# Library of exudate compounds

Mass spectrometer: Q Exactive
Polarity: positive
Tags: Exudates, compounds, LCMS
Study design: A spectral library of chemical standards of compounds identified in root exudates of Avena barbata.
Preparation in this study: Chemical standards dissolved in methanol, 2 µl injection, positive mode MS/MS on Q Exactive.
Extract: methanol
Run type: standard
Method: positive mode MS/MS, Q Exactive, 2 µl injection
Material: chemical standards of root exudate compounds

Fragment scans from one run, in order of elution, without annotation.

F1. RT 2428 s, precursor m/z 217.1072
Weak: m/z 130.0327, 174.0852
Medium: m/z 89.0607, 101.0606, 129.0554, 147.0658, 199.0972
Strong: m/z 111.0448, 155.0708
Very strong: m/z 173.0816, 217.1078

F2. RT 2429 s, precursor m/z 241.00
Medium: m/z 105.0344, 139.0760, 169.1324, 223.1700
Strong: m/z 223.9778
Very strong: m/z 213.9932, 232.0044

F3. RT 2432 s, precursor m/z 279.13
Weak: m/z 148.0961, 150.0269
Medium: m/z 57.0710
Very strong: m/z 147.0922, 149.0239

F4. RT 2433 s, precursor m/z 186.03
Medium: m/z 83.0866, 104.9931, 128.9542
Strong: m/z 88.0225
Very strong: m/z 163.0188, 181.0293

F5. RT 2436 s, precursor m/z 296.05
Weak: m/z 223.9780
Medium: m/z 88.0767, 149.0240, 279.2339
Strong: m/z 240.0826, 269.0355
Very strong: m/z 184.0198, 250.9888

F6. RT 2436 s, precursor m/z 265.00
Weak: m/z 100.0765
Strong: m/z 223.9776, 256.0040
Very strong: m/z 241.9883

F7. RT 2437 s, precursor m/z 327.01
Medium: m/z 251.0010
Strong: m/z 174.9928
Very strong: m/z 98.9850

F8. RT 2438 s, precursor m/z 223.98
Weak: m/z 206.1264
Medium: m/z 149.0602, 150.0271, 178.0591, 205.1230, 223.9777
Strong: m/z 177.0553
Very strong: m/z 149.0240

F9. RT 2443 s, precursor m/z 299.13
Weak: m/z 57.0710
Medium: m/z 153.0139, 243.0643
Strong: m/z 130.9391
Very strong: m/z 187.0018

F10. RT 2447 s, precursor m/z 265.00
Strong: m/z 223.9775, 256.0038
Very strong: m/z 241.9881

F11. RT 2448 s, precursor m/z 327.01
Weak: m/z 327.0101
Strong: m/z 251.0012
Very strong: m/z 98.9850, 174.9929

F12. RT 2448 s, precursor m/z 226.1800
Medium: m/z 67.0553, 83.0864, 91.0552, 97.1019, 111.0812, 121.1016, 131.0863, 149.1332, 163.0182, 180.1755, 181.0290, 208.1707
Strong: m/z 93.0707, 95.0863, 107.0863, 114.9620, 163.1488, 191.1440, 209.1545, 226.1811
Very strong: m/z 81.0708, 173.1331

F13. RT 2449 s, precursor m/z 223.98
Medium: m/z 150.0271, 223.9777
Strong: m/z 177.0551
Very strong: m/z 149.0238

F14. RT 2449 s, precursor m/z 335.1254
Weak: m/z 71.0706, 108.8612, 244.2126
Medium: m/z 85.1021, 149.0238
Strong: m/z 62.9828
Very strong: m/z 294.9526, 335.1267

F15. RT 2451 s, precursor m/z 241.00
Weak: m/z 196.9660
Medium: m/z 209.0609
Strong: m/z 223.9776
Very strong: m/z 213.9933, 232.0039

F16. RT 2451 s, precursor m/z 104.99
Medium: m/z 53.0397, 54.9827, 60.0817, 88.0767
Very strong: m/z 58.0663

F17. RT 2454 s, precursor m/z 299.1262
Medium: m/z 57.0710, 153.0137, 243.0646
Strong: m/z 130.9390
Very strong: m/z 187.0018

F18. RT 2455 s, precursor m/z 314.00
Medium: m/z 92.0584, 150.0276, 205.0865
Strong: m/z 149.0239, 272.9706
Very strong: m/z 91.0551

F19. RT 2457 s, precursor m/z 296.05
Medium: m/z 88.0766
Strong: m/z 240.0825, 250.9887, 269.0350
Very strong: m/z 184.0199

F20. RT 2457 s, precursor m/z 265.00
Strong: m/z 223.9776, 256.0040
Very strong: m/z 241.9883

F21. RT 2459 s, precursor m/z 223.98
Medium: m/z 71.0856, 105.0345, 150.0269, 184.8893, 194.0508, 223.9778
Strong: m/z 177.0551
Very strong: m/z 149.0237

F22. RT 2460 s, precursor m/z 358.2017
Medium: m/z 161.0968, 192.1105
Strong: m/z 358.2025
Very strong: m/z 191.1074

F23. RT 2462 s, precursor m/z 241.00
Weak: m/z 105.0341
Strong: m/z 223.9775
Very strong: m/z 213.9932, 232.0042

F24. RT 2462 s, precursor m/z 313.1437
Weak: m/z 92.0586, 205.0870
Strong: m/z 149.0240, 272.9708
Very strong: m/z 91.0552

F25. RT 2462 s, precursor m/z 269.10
Weak: m/z 104.9933, 186.9961, 223.9779, 241.0699, 241.9886, 251.9912
Medium: m/z 250.9891
Very strong: m/z 269.1004

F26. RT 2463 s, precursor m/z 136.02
Weak: m/z 59.0502, 73.0658, 109.0110
Very strong: m/z 136.0222

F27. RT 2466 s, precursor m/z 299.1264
Medium: m/z 57.0711, 153.0139, 243.0647
Strong: m/z 130.9392
Very strong: m/z 187.0018

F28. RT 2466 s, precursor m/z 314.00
Medium: m/z 92.0584, 150.0275, 205.0867
Strong: m/z 149.0240
Very strong: m/z 91.0551, 272.9706

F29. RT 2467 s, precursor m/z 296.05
Medium: m/z 88.0766
Strong: m/z 240.0824, 250.9889, 269.0358
Very strong: m/z 184.0199

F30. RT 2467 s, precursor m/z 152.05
Weak: m/z 59.0500, 89.0606
Medium: m/z 58.0662, 59.0741
Very strong: m/z 152.0478
